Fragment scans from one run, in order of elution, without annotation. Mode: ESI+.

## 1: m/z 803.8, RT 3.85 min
Mass;RelativeIntensity
127.1;45.24
130.1;84.52
186.1;79.79
191.1;48.80
229.2;47.61
274.1;55.96
292.1;47.61
371.2;65.48
372.1;51.17
391.6;40.48
392.6;33.33
436.3;61.91
501.3;50.00
531.3;61.91
571.8;44.04
584.2;45.24
585.2;70.21
620.8;52.39
623.3;46.44
635.4;48.80
655.3;46.44
662.7;100.00
690.7;50.00
694.3;58.35
706.7;61.91
722.7;29.76
730.7;41.67
733.7;47.61
744.0;60.69
755.8;42.85
765.7;55.96
766.8;73.83
766.9;46.44
770.7;46.44
778.0;52.39
800.9;45.24

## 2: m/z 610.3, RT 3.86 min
Mass;RelativeIntensity
110.1;20.81
127.1;50.20
129.1;26.39
166.1;36.43
175.1;42.38
177.1;20.07
188.1;20.81
194.1;24.16
197.1;24.16
203.1;90.33
215.1;20.81
229.2;22.30
243.7;20.81
252.1;21.94
271.5;21.56
279.1;23.05
279.2;30.49
304.1;20.81
332.1;100.00
333.1;20.07
334.1;22.30
360.9;21.56
397.2;21.94
411.1;23.05
413.5;25.27
419.1;21.56
434.8;23.05
445.2;28.25
457.8;21.56
457.9;21.94
471.6;23.43
479.3;25.27
493.8;27.15
498.8;21.56
505.8;23.43
602.4;20.81

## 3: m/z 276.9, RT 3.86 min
Mass;RelativeIntensity
100.9;34.94
101.0;41.09
116.9;40.41
121.0;35.62
134.9;100.00
144.1;34.94
144.9;50.00
153.0;45.90
158.9;47.27
164.9;41.09
166.1;39.04
180.9;41.09
182.9;41.09
185.9;34.94
189.0;35.62
190.4;39.72
190.9;43.85
194.9;48.63
201.9;36.99
205.0;39.04
208.1;41.77
212.9;64.40
214.0;46.58
217.0;47.27
219.0;37.67
220.9;45.21
222.9;39.72
230.0;39.72
230.9;78.08
233.4;45.90
240.9;41.77
242.0;41.77
248.9;47.95
253.0;45.90
268.9;35.62
269.9;46.58

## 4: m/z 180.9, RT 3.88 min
Mass;RelativeIntensity
101.9;50.44
103.0;32.74
109.1;40.70
114.0;37.16
115.1;62.84
116.9;48.68
118.9;96.48
121.0;60.16
122.0;38.06
122.9;100.00
125.0;46.02
125.0;38.06
127.0;69.04
131.0;39.82
134.9;48.68
135.1;14.16
139.0;44.24
141.0;56.64
141.4;14.16
142.0;51.32
143.0;32.74
148.2;20.35
151.0;88.48
151.0;43.36
152.9;92.92
154.9;48.68
157.0;39.82
159.0;51.32
168.9;45.14
170.0;40.70
171.0;62.84
177.0;53.08

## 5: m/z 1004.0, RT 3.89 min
Mass;RelativeIntensity
138.0;24.82
138.1;15.93
151.0;21.85
152.0;12.60
162.0;15.93
204.1;15.55
274.1;16.66
316.1;14.82
330.1;11.11
358.1;13.71
527.2;19.26
574.2;18.15
583.2;20.74
663.7;20.74
669.8;26.29
694.7;11.11
698.3;14.82
716.3;17.04
721.4;20.00
728.4;14.07
750.4;26.66
780.4;15.93
792.6;13.33
814.8;16.30
836.6;16.30
856.7;20.00
858.5;15.93
858.6;16.30
893.7;12.96
904.7;15.93
912.4;16.66
926.9;12.96
944.0;100.00
945.0;49.27
950.6;12.96
951.0;18.15

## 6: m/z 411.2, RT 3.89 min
Mass;RelativeIntensity
124.0;19.86
130.1;19.15
159.1;33.33
171.1;20.21
182.9;19.15
189.0;21.98
205.1;21.63
208.1;22.34
282.8;23.05
294.9;20.21
295.0;22.69
300.4;20.57
301.1;40.77
306.4;19.15
307.4;20.57
315.6;22.69
316.5;26.59
316.8;21.63
317.6;28.37
318.9;23.05
328.9;24.46
330.9;20.21
332.9;20.57
336.8;19.86
344.9;23.05
352.9;46.80
354.9;20.57
354.9;19.15
358.9;21.98
370.9;63.13
372.9;19.86
374.3;19.86
384.4;21.63
388.9;100.00
400.6;23.05
411.2;20.92

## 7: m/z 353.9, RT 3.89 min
Mass;RelativeIntensity
109.0;50.00
115.1;46.48
135.0;51.76
192.0;43.85
198.9;50.88
212.9;75.44
217.1;42.99
218.9;46.48
230.9;58.79
241.9;62.30
243.9;56.15
256.9;47.36
259.9;42.11
269.9;58.79
269.9;99.12
271.9;60.55
274.9;88.57
275.9;47.36
276.9;47.36
279.4;58.79
280.5;51.76
280.9;49.12
282.1;50.88
282.9;43.85
285.9;45.61
288.9;50.88
294.9;100.00
297.9;42.11
298.8;45.61
299.9;56.15
310.9;42.11
311.9;46.48
312.9;63.13
319.2;42.11
328.9;50.88
331.2;78.08

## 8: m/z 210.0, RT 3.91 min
Mass;RelativeIntensity
98.0;17.94
101.0;17.94
107.0;39.21
108.0;16.28
116.5;21.59
116.9;16.94
121.0;21.59
122.9;22.92
125.0;40.87
125.5;20.59
125.9;22.92
130.9;17.94
134.0;58.79
134.9;16.28
139.0;20.26
141.0;100.00
142.0;19.27
143.0;25.24
148.9;21.59
149.0;18.27
150.9;20.59
153.0;18.27
157.0;20.26
159.0;50.83
160.0;16.94
164.0;19.93
168.9;16.94
171.0;20.26
175.0;23.58
177.0;60.16
185.0;18.27
187.0;16.28
194.9;16.28
195.0;36.21
195.9;18.27
200.9;20.59

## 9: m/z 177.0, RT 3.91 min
Mass;RelativeIntensity
102.0;35.84
103.0;54.15
103.2;39.99
107.9;59.18
116.9;45.00
117.1;8.33
119.1;39.16
122.0;45.00
123.0;52.49
127.0;45.83
134.9;80.81
136.2;14.17
137.0;35.84
139.0;30.00
141.0;39.16
141.0;15.00
151.0;38.33
153.0;31.67
155.0;38.33
157.0;47.51
159.0;100.00
169.0;30.00
171.0;39.16
174.7;39.16
175.0;68.31
177.0;36.67
177.0;54.15

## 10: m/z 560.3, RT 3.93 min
Mass;RelativeIntensity
144.1;28.47
144.6;30.08
166.1;100.00
167.1;21.55
188.6;23.57
199.2;21.55
205.1;25.20
219.1;21.55
241.2;23.17
276.2;22.77
291.2;22.77
357.9;21.95
370.9;29.66
383.2;25.61
388.9;52.44
401.5;21.55
404.2;25.20
435.3;27.25
438.2;23.99
441.4;29.66
453.8;26.42
459.2;32.93
462.5;24.39
463.3;30.88
469.8;27.64
478.8;21.55
486.8;30.88
492.9;22.77
498.5;26.42
509.2;22.36
509.7;33.33
528.0;22.36
535.5;27.25
537.7;23.57
558.8;37.40
560.3;67.09

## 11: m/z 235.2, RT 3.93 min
Mass;RelativeIntensity
108.1;53.08
113.4;48.68
116.9;75.24
118.0;39.82
128.9;51.32
132.9;100.00
139.0;53.08
139.9;53.08
146.9;85.84
153.0;62.84
159.0;54.00
164.5;58.40
164.9;47.78
165.4;64.60
166.0;38.06
168.9;54.00
173.9;43.36
176.9;74.32
176.9;50.44
183.9;41.60
191.9;59.28
193.0;54.00
193.5;45.14
194.9;53.08
198.9;50.44
198.9;45.14
199.1;38.06
201.9;41.60
204.0;58.40
216.9;80.52
217.1;41.60
218.9;56.64
222.4;50.44
222.9;50.44
232.4;58.40
234.9;55.76

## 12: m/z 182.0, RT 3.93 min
Mass;RelativeIntensity
89.0;29.47
98.0;29.96
100.9;17.87
101.9;30.44
107.0;31.88
114.0;24.63
116.9;29.47
117.9;32.37
120.9;27.05
122.9;47.34
125.0;10.14
127.9;36.23
134.9;84.52
135.6;10.63
135.9;35.74
136.9;36.23
138.0;22.22
139.0;30.91
139.0;14.98
141.0;37.67
143.0;59.42
143.2;8.70
153.0;49.27
153.9;20.78
157.0;16.43
157.0;26.10
159.0;28.98
161.0;23.19
162.0;38.65
164.0;18.36
165.0;21.25
167.7;12.56
171.0;25.61
173.0;7.73
177.0;100.00
177.0;28.98

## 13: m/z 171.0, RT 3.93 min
Mass;RelativeIntensity
85.0;36.82
98.0;49.32
101.3;13.89
107.0;100.00
116.0;40.28
116.9;77.10
117.0;43.75
134.0;39.58
134.9;29.17
134.9;64.60
135.9;41.67
137.0;32.64
139.0;36.11
153.0;31.25
162.9;34.03
164.0;38.18
171.0;38.18

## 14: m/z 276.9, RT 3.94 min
Mass;RelativeIntensity
100.0;43.60
101.0;42.85
107.1;37.60
116.9;42.85
134.9;96.97
135.9;45.12
139.0;34.59
153.0;57.91
155.9;46.61
162.0;43.60
162.9;47.36
164.9;45.12
165.9;48.12
167.9;35.33
171.0;45.87
173.9;38.35
181.0;58.64
183.9;45.87
189.0;41.36
190.0;48.88
192.9;49.63
194.9;38.35
196.9;42.85
198.9;35.33
199.0;51.86
200.9;49.63
207.9;42.11
213.9;43.60
216.9;36.08
218.0;55.62
222.9;38.35
230.9;53.37
231.1;42.11
237.0;100.00
238.9;56.40
254.4;42.11

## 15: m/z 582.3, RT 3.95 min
Mass;RelativeIntensity
102.1;29.74
129.1;26.12
133.1;40.55
144.1;53.17
165.1;30.18
166.1;29.27
166.6;27.47
173.1;22.97
185.1;23.88
188.1;35.60
217.1;24.78
226.1;36.47
254.2;22.52
283.1;25.68
283.2;22.07
298.2;21.62
373.3;23.43
375.2;22.52
405.2;29.27
412.2;23.88
435.8;39.18
440.8;22.07
445.9;35.60
456.7;32.89
460.2;26.59
468.8;27.93
469.9;22.52
481.3;31.08
495.8;27.93
505.2;26.59
522.9;25.22
542.8;21.62
564.8;21.62
571.3;21.62
582.3;100.00
582.5;23.88

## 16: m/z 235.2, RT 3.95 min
Mass;RelativeIntensity
104.0;42.41
111.0;31.01
121.1;27.86
125.5;38.60
126.0;43.68
131.9;37.35
133.1;34.18
134.9;41.14
135.0;34.18
135.0;30.37
140.0;32.28
146.9;38.60
153.0;41.14
158.9;30.37
162.9;37.35
164.9;36.72
165.9;36.08
173.9;41.14
176.9;40.50
179.9;27.86
180.9;29.13
183.9;31.01
184.9;31.01
187.4;43.04
188.4;30.37
198.9;51.90
198.9;28.49
199.9;29.13
200.9;27.86
200.9;100.00
212.9;34.81
216.9;30.37
217.9;33.54
218.9;66.46
233.0;31.01
235.0;32.91

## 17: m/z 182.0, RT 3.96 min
Mass;RelativeIntensity
89.0;29.17
98.0;52.10
102.0;96.53
103.0;26.39
107.0;36.11
111.1;36.11
113.5;41.67
116.0;52.10
116.9;40.28
118.9;43.07
121.0;40.97
121.0;20.84
123.0;61.13
126.0;45.14
134.9;70.12
137.0;40.97
139.0;29.17
141.0;97.22
145.0;36.11
146.0;39.58
150.0;35.42
153.0;40.97
155.5;33.33
157.0;28.47
159.0;100.00
161.2;23.61
162.0;53.47
164.0;38.18
169.0;31.93
171.4;50.68
173.0;45.83
175.0;23.61
177.0;28.47
179.0;27.78
179.1;29.17
180.0;31.25

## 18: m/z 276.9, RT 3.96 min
Mass;RelativeIntensity
63.7;29.35
96.0;28.37
98.0;28.86
100.0;42.80
107.1;28.37
126.9;30.35
134.9;100.00
138.0;31.35
152.0;26.37
153.0;55.22
155.0;26.37
169.0;25.88
171.0;25.88
182.9;28.86
189.0;28.86
198.9;41.28
201.9;26.86
204.9;38.79
207.9;34.81
212.9;30.83
213.9;27.37
214.9;40.80
216.9;26.37
230.9;44.78
234.0;28.37
235.0;67.68
236.0;38.31
237.9;31.35
242.5;28.37
245.4;32.35
254.4;35.82
255.0;28.86
261.3;29.86
262.9;36.33
272.9;28.86
275.3;30.35

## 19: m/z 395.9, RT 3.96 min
Mass;RelativeIntensity
157.0;65.23
177.1;100.00
219.7;70.46
239.1;61.72
258.9;51.32
270.1;68.70
276.9;48.71
281.9;60.89
290.9;56.54
296.0;57.37
298.4;70.46
299.9;59.13
311.9;51.32
315.4;60.89
318.9;58.25
319.6;60.89
321.6;46.95
322.9;47.83
324.4;53.91
327.9;55.66
328.9;60.01
329.0;73.93
330.9;49.56
331.9;56.54
332.9;56.54
337.3;52.20
337.9;66.94
349.9;48.71
352.6;54.79
354.9;73.05
359.9;57.37
370.4;52.20
378.9;47.83
379.9;47.83
386.1;51.32
393.9;48.71

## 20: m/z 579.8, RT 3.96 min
Mass;RelativeIntensity
102.1;45.83
133.1;100.00
134.1;53.32
177.1;68.31
201.1;49.17
210.1;50.00
220.6;49.17
232.1;57.52
232.6;46.66
254.0;50.83
285.1;49.17
311.1;52.49
332.9;50.83
338.2;64.16
357.2;43.33
385.9;58.35
405.9;41.67
439.3;41.67
440.7;55.81
445.9;43.33
446.9;42.50
453.3;52.49
456.3;43.33
462.3;64.99
465.8;43.33
475.3;50.83
477.8;50.00
489.4;64.99
496.5;45.00
520.3;61.67
531.0;46.66
532.3;45.83
535.9;50.00
538.2;47.51
550.9;50.00
578.2;54.15

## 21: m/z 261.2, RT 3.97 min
Mass;RelativeIntensity
98.0;13.50
102.0;19.20
107.0;13.93
121.1;13.50
121.1;13.50
127.9;14.56
133.1;14.14
134.0;16.66
135.1;29.13
149.1;13.71
162.0;13.29
163.1;15.19
182.0;15.61
193.4;13.29
194.9;15.61
200.9;46.19
204.9;14.34
205.1;100.00
206.1;21.09
216.9;13.29
217.1;13.93
218.9;50.20
219.9;22.16
222.9;14.34
231.1;23.00
233.0;13.71
237.0;35.01
239.0;23.84
240.0;14.14
241.2;14.34
245.2;23.21
246.2;15.82
248.9;14.34
253.0;16.66
255.0;18.57
261.2;91.36

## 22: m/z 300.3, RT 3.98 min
Mass;RelativeIntensity
101.1;24.39
102.1;24.39
117.1;21.95
125.0;23.57
140.1;100.00
141.1;28.47
148.0;29.66
183.4;24.79
186.1;19.92
187.2;26.83
191.9;21.95
194.9;23.57
195.9;21.55
198.9;23.99
201.4;23.57
212.1;23.57
212.9;22.36
215.9;25.61
221.1;24.39
222.4;21.95
227.7;26.03
230.9;50.00
236.2;23.99
242.9;21.55
251.9;28.86
263.7;48.78
264.2;24.39
265.9;23.57
269.9;25.61
275.9;20.73
276.0;24.39
280.9;23.57
281.4;30.88
289.9;25.61
290.9;29.66
298.1;24.39

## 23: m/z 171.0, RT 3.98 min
Mass;RelativeIntensity
89.0;39.28
98.0;31.54
104.4;18.46
107.0;39.89
114.0;33.94
115.9;26.20
116.0;32.74
116.9;100.00
117.9;25.59
118.9;30.35
125.0;34.52
134.0;61.33
134.9;28.56
136.9;30.96
150.0;24.40
153.0;38.70
157.0;27.39

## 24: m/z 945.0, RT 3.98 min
Mass;RelativeIntensity
162.1;40.78
212.0;35.94
282.5;10.68
301.2;49.52
615.8;28.16
660.8;33.98
726.8;35.94
763.2;61.18
764.1;62.14
785.2;41.77
824.1;13.60
826.7;51.47
828.7;41.77
830.8;26.22
831.2;23.30
833.6;58.26
840.0;22.34
857.7;38.85
861.5;25.24
865.1;39.81
875.4;39.81
890.7;36.90
891.6;32.03
907.0;77.70
910.0;48.56
917.4;38.85
922.0;28.16
925.5;67.97
927.0;16.51
943.4;29.13
945.0;100.00
945.1;19.43

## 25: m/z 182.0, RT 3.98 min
Mass;RelativeIntensity
96.9;16.35
98.0;41.24
100.9;23.73
102.0;37.74
103.0;22.57
104.0;18.29
107.0;22.18
114.0;22.57
116.0;21.79
116.9;100.00
120.9;15.95
121.0;18.68
122.0;23.35
123.0;50.20
125.0;22.96
127.0;16.35
131.0;31.52
134.0;62.26
139.0;20.24
141.0;30.74
142.0;19.46
143.0;24.90
150.1;15.95
152.9;17.90
155.0;26.07
157.0;19.46
157.0;22.57
158.0;23.35
158.9;15.17
159.0;75.10
160.0;17.50
164.0;18.68
164.0;26.07
166.0;17.13
175.0;17.90
177.0;40.84

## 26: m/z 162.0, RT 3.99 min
Mass;RelativeIntensity
89.0;35.06
98.0;36.91
98.0;30.37
98.9;21.96
101.9;24.77
102.0;26.64
102.0;11.68
102.5;5.14
106.1;21.03
107.0;28.52
112.9;21.96
116.0;85.50
116.9;100.00
120.9;43.46
125.0;22.90
134.0;29.44
134.1;42.99
134.6;6.54
134.9;28.03
136.9;22.42
138.9;35.06
139.0;30.83
139.1;12.15
140.9;24.30
143.0;28.03
143.5;27.56
146.1;17.76
152.9;21.50
155.0;19.15
155.0;23.36
157.0;27.10

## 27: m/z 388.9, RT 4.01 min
Mass;RelativeIntensity
129.1;36.74
149.0;53.76
196.9;42.85
198.9;38.09
215.9;44.90
223.0;36.06
256.9;41.50
260.9;38.77
271.4;61.91
272.9;40.14
276.9;38.77
280.9;36.06
283.4;36.74
292.9;41.50
293.4;39.45
297.9;38.09
300.2;42.19
310.9;53.76
311.9;36.06
314.9;36.06
317.9;53.08
318.9;75.49
320.9;36.06
320.9;36.74
327.9;38.09
332.9;37.43
336.9;46.95
340.4;43.53
342.2;36.74
344.9;50.34
350.9;38.77
353.9;38.09
361.3;42.19
374.2;38.77
388.9;43.53
389.3;100.00

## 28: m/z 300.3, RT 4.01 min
Mass;RelativeIntensity
125.9;43.92
126.5;26.59
131.0;34.69
140.1;27.17
144.0;26.59
151.1;26.59
158.9;28.32
194.9;34.11
197.1;28.32
200.6;33.52
212.9;37.57
216.9;39.89
222.9;37.57
230.9;100.00
234.1;26.59
234.9;34.69
242.9;32.96
244.9;31.79
246.9;29.47
248.9;26.59
254.6;30.64
256.9;34.69
258.9;27.17
260.9;27.73
261.9;32.96
266.9;28.32
267.1;26.59
267.2;26.59
267.3;38.72
267.9;31.23
272.4;41.04
275.9;28.91
276.9;30.64
281.9;45.09
282.9;28.32
287.4;27.73

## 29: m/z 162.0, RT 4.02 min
Mass;RelativeIntensity
89.0;13.64
98.0;52.00
98.5;34.35
102.0;25.24
107.0;50.49
109.0;14.65
116.0;37.38
116.0;22.22
116.9;30.30
119.1;28.27
120.0;25.24
120.9;27.27
122.6;13.64
123.0;20.20
125.0;100.00
128.0;23.23
131.9;23.23
134.0;67.68
134.1;30.30
134.9;23.23
135.1;46.97
137.0;39.89
139.0;42.92
141.0;23.23
143.0;31.32
143.4;12.12
143.5;23.74
147.5;13.64
153.0;58.59
156.0;30.81
157.0;28.78
158.0;28.27

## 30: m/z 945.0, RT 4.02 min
Mass;RelativeIntensity
87.2;28.72
201.1;63.22
366.1;57.45
370.1;52.86
386.2;47.14
440.2;55.18
477.2;37.92
495.2;48.27
514.2;79.29
515.3;39.08
518.5;35.63
559.8;60.90
577.8;93.10
674.7;42.53
680.2;44.82
695.4;47.14
732.2;45.96
752.8;37.92
774.7;50.55
784.3;81.61
790.6;32.18
794.4;68.94
806.4;29.88
818.8;43.69
833.7;57.45
863.4;37.92
878.7;56.31
902.3;32.18
908.8;68.94
913.7;67.80
943.2;37.92
943.5;65.49
944.9;31.04
945.0;100.00
945.1;50.55
945.1;59.76

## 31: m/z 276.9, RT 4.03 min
Mass;RelativeIntensity
100.0;33.98
103.0;37.26
116.9;37.26
128.9;39.87
131.0;34.64
132.1;33.98
134.9;100.00
153.0;35.94
162.9;45.75
169.0;38.57
171.0;35.94
173.5;47.71
176.9;43.80
176.9;39.87
178.0;35.30
183.9;35.94
185.0;43.14
186.9;39.21
190.9;41.82
191.9;34.64
192.9;42.48
194.9;39.87
197.0;35.94
206.9;35.30
207.4;45.09
213.1;43.80
217.4;37.92
221.9;94.78
222.4;36.60
225.9;37.26
232.9;36.60
234.9;43.14
240.9;47.07
245.9;40.53
252.9;43.80
258.9;38.57

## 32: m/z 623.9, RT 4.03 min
Mass;RelativeIntensity
102.0;17.03
118.1;23.02
133.1;18.62
155.1;23.97
166.1;19.56
168.1;19.24
169.1;23.34
173.1;17.66
177.1;19.56
198.1;21.13
199.1;17.35
199.1;17.35
213.2;17.03
217.1;35.96
221.1;15.45
221.3;15.45
233.1;16.72
243.2;34.69
249.0;20.19
254.6;26.17
313.7;20.19
370.9;16.41
387.5;20.51
411.9;17.35
478.8;17.35
479.9;17.03
483.8;18.30
506.3;22.08
518.8;15.77
532.5;20.83
540.9;17.35
571.2;19.24
582.7;22.72
622.0;100.00
622.3;20.51
624.2;18.62

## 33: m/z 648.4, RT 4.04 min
Mass;RelativeIntensity
117.1;15.60
124.1;22.25
130.1;14.32
144.1;27.88
166.1;17.40
188.1;15.86
210.1;16.37
232.1;34.01
276.2;17.65
398.9;16.11
432.7;18.42
452.2;15.60
456.9;17.40
465.2;18.42
485.8;18.92
497.2;14.32
502.4;21.48
505.4;21.48
508.8;16.63
518.8;19.95
522.8;18.42
524.8;18.16
527.3;25.07
528.3;21.23
545.7;15.09
566.3;17.40
582.7;14.83
586.4;14.06
604.8;15.09
605.2;14.06
608.8;14.32
637.4;14.06
643.0;15.60
645.9;14.06
646.4;16.63
648.4;100.00

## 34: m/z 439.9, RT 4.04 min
Mass;RelativeIntensity
122.1;34.50
124.1;74.85
133.1;35.67
140.1;31.57
144.1;71.92
146.1;42.70
166.1;39.77
177.1;100.00
188.1;36.25
221.1;32.74
232.1;38.60
284.8;32.74
285.0;32.74
288.9;31.01
323.4;31.01
328.4;34.50
338.4;31.01
338.9;34.50
339.9;31.57
344.1;37.43
350.9;33.91
351.8;33.33
357.9;36.25
360.9;35.08
361.2;47.95
364.9;32.15
371.2;31.01
373.9;33.33
385.2;36.84
389.8;46.19
403.8;33.91
410.9;37.43
419.8;35.67
437.9;35.67
439.9;33.33
440.2;66.06

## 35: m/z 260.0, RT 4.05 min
Mass;RelativeIntensity
98.0;40.55
107.0;37.77
116.0;41.11
117.0;31.67
134.0;64.45
134.5;34.45
144.0;67.77
144.1;33.89
152.9;32.79
155.9;41.11
158.0;31.10
159.0;40.55
161.0;31.67
162.0;32.23
162.9;52.78
164.0;34.45
165.9;33.89
173.9;36.11
182.5;36.11
183.0;33.33
192.4;37.77
192.9;31.10
194.9;49.44
200.9;66.65
206.7;31.67
206.9;56.69
212.9;31.10
217.9;41.67
218.9;91.11
221.9;36.67
226.1;35.01
234.9;78.32
235.9;38.33
237.0;100.00
238.9;31.10
255.0;73.88

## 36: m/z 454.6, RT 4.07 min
Mass;RelativeIntensity
133.1;29.76
142.1;20.56
144.1;35.28
158.0;19.32
166.1;20.86
166.6;19.32
166.6;24.23
168.1;21.47
177.1;27.00
188.1;19.93
188.6;21.17
210.2;19.63
249.2;23.93
262.6;21.78
302.9;21.17
334.6;22.71
341.2;20.56
349.4;19.93
369.0;23.32
369.2;26.39
370.7;19.93
372.1;19.63
383.0;20.56
389.9;19.93
396.7;19.32
397.4;22.71
403.5;19.93
406.6;37.43
407.2;19.32
407.7;20.25
434.9;19.63
452.6;28.83
452.9;29.15
454.5;21.47
454.6;47.53
454.9;100.00

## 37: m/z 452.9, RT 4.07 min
Mass;RelativeIntensity
120.0;41.21
123.0;35.72
124.1;46.14
129.1;31.86
133.1;100.00
141.1;35.72
145.7;40.11
155.1;69.24
166.1;59.33
190.1;41.75
218.1;30.76
221.1;35.16
271.6;35.72
308.9;39.01
312.9;39.55
345.8;31.86
356.9;34.62
359.2;31.32
368.7;31.86
370.2;36.25
372.9;35.16
378.3;42.85
383.6;45.61
389.3;36.25
404.8;32.42
405.7;38.45
406.6;50.00
415.3;36.82
416.9;41.75
418.2;33.52
431.9;43.41
434.2;31.32
447.2;35.16
452.6;35.72
452.9;38.45
453.3;32.42

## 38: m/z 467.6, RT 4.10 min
Mass;RelativeIntensity
102.1;39.18
124.1;90.67
132.7;25.00
133.1;88.82
135.1;23.88
144.1;25.76
155.1;27.25
160.4;23.51
166.1;44.02
177.1;46.26
187.1;26.12
189.8;27.98
210.1;24.26
219.1;23.13
221.1;35.82
305.0;32.47
309.9;23.88
318.9;27.98
323.2;26.12
330.9;25.76
349.2;50.00
352.9;42.16
354.9;27.61
361.9;27.61
362.2;25.76
362.9;23.51
370.9;29.86
388.9;100.00
390.6;27.61
395.8;25.76
397.2;23.88
403.8;24.26
406.9;31.71
409.8;23.51
415.6;26.49
467.2;27.98

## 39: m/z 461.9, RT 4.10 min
Mass;RelativeIntensity
102.1;16.97
102.6;16.46
124.1;32.15
133.1;100.00
135.1;16.97
137.1;21.01
140.1;14.69
144.1;30.88
144.6;16.20
145.0;17.72
145.7;20.51
146.1;18.23
155.1;22.53
166.1;19.75
168.1;16.46
188.1;14.43
188.6;16.20
221.1;15.19
232.1;19.24
272.1;15.70
302.4;14.43
330.4;17.72
333.9;19.75
343.4;15.70
344.0;16.46
344.9;14.43
363.9;18.98
364.9;15.44
372.8;14.94
374.5;15.95
388.9;15.44
394.9;15.19
400.8;15.70
410.8;14.43
414.8;15.44
427.3;16.46

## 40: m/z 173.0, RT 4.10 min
Mass;RelativeIntensity
84.9;22.49
89.0;32.54
107.0;25.37
116.0;28.22
116.5;81.35
116.9;49.76
118.9;30.62
125.0;31.57
126.0;33.01
130.0;7.18
130.0;20.09
131.8;27.76
132.0;26.78
133.0;25.37
134.0;100.00
134.0;11.00
134.9;71.29
135.0;30.15
135.3;19.14
139.0;73.19
141.0;29.17
143.0;32.06
143.5;30.62
144.0;21.53
146.0;7.65
147.0;26.32
150.0;25.83
150.5;14.36
152.9;32.54
154.0;32.06
155.0;28.22
157.0;78.47
159.2;14.36
162.0;24.88
164.0;11.96
171.0;45.46

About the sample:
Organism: Homo sapiens
Instrument: maXis
Preparation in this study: Mucus samples analysed by UPLC-MS/MS on a maXis QTOF instrument.
Study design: Mucus samples from cystic fibrosis patients (paired lung and sinus), non-CF sinusitis patients and healthy controls were profiled by LC-MS/MS. The design allows comparing sample site (lung vs sinus) within patients.
Sample: material: lung mucus (sputum)
Study: CF sinusitis samples
MassIVE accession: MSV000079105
